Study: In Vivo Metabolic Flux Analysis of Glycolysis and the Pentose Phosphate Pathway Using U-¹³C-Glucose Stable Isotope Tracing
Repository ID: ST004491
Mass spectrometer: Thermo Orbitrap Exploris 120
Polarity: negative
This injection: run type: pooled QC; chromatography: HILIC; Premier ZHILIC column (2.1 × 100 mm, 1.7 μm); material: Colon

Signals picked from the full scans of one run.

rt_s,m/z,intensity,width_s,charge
30,501.301,2.8e5,3,-
31,297.134,4.9e5,3,-
31,479.263,3.1e5,6,-
31,652.323,3.0e5,17,-
31,223.170,2.6e5,3,-
31,562.223,2.4e5,4,-
31,73.029,6.3e5,25,-
31,690.336,6.2e5,2,-
31,481.257,5.6e5,3,-
31,734.363,4.6e5,2,-
31,1049.677,4.4e5,5,-
31,369.215,3.7e5,2,-
31,349.202,2.5e5,2,-
32,975.640,1.3e6,3,1
32,450.298,7.7e5,5,-
32,277.122,7.6e5,2,-
32,931.618,7.0e5,3,-
32,253.047,6.2e5,2,-
32,285.207,5.9e5,3,-
32,488.314,5.0e5,5,-
32,957.631,4.6e5,2,-
32,211.134,4.6e5,12,-
32,1001.657,4.2e5,2,-
32,536.208,4.1e5,4,-
32,580.234,3.9e5,6,1
32,201.149,3.3e5,3,-
32,973.626,1.3e6,2,1
32,502.294,1.1e6,4,1
32,199.134,8.3e5,2,-
32,335.223,7.6e5,7,-
32,360.196,7.1e5,2,-
32,375.034,5.3e5,2,-
32,578.218,5.1e5,3,1
32,466.329,5.1e5,4,-
32,492.309,4.4e5,6,-
32,832.533,4.2e5,2,-
32,287.223,4.1e5,3,-
32,830.517,3.9e5,2,-
32,225.149,3.4e5,7,-
32,598.373,3.2e5,5,-
32,467.334,2.8e5,2,-
32,296.082,1.4e6,1,-
32,233.118,1.3e6,2,-
32,369.228,1.1e6,2,-
32,129.019,1.1e6,2,-
32,947.609,9.5e5,2,1
32,165.092,8.9e5,1,-
32,487.307,8.7e5,3,-
32,450.207,8.4e5,2,-
32,271.207,8.1e5,2,-
32,422.267,7.8e5,2,-
32,570.341,7.3e5,3,-
32,189.128,7.0e5,2,-
32,496.304,6.3e5,2,-
32,551.255,5.6e5,2,-
32,251.129,5.5e5,2,-
32,329.190,5.1e5,2,-
32,449.327,4.7e5,2,-
32,434.267,4.5e5,2,-
32,498.262,4.5e5,4,1
32,185.118,4.0e5,2,-
32,912.632,3.9e5,1,-
32,161.022,3.7e5,8,-
32,576.330,3.6e5,4,-
32,408.252,3.3e5,2,-
32,85.029,3.2e5,5,-
32,463.343,2.8e5,3,-
32,171.139,2.8e5,2,-
32,905.565,2.4e5,2,-
32,201.113,2.3e5,2,-
32,961.626,2.0e5,2,-
33,783.578,1.2e6,1,1
33,489.322,9.7e5,2,-
33,465.286,6.7e5,2,-
33,331.250,4.1e5,1,-
33,160.038,3.9e5,9,-
33,96.020,3.6e5,9,-
33,79.957,3.6e5,2,-
33,550.315,3.5e5,3,-
33,327.254,3.4e5,2,-
33,498.289,3.2e5,4,-
33,870.586,2.9e5,2,-
33,424.247,2.8e5,3,-
33,190.087,2.6e5,2,-
33,267.233,2.2e5,3,-
33,427.261,5.7e5,2,1
33,487.272,3.1e5,2,-
33,451.305,2.7e5,5,-
33,531.305,1.7e5,14,-
34,85.004,6.7e5,8,-
34,503.337,1.4e5,2,-
34,554.303,2.6e5,7,-
34,819.594,1.5e5,5,-
34,298.130,4.4e5,25,-
34,119.017,1.9e5,45,-
34,275.023,1.7e5,3,-
34,860.537,1.4e5,4,-
35,696.358,2.2e5,17,-
35,523.286,1.5e5,3,-
36,116.929,8.8e5,6,-
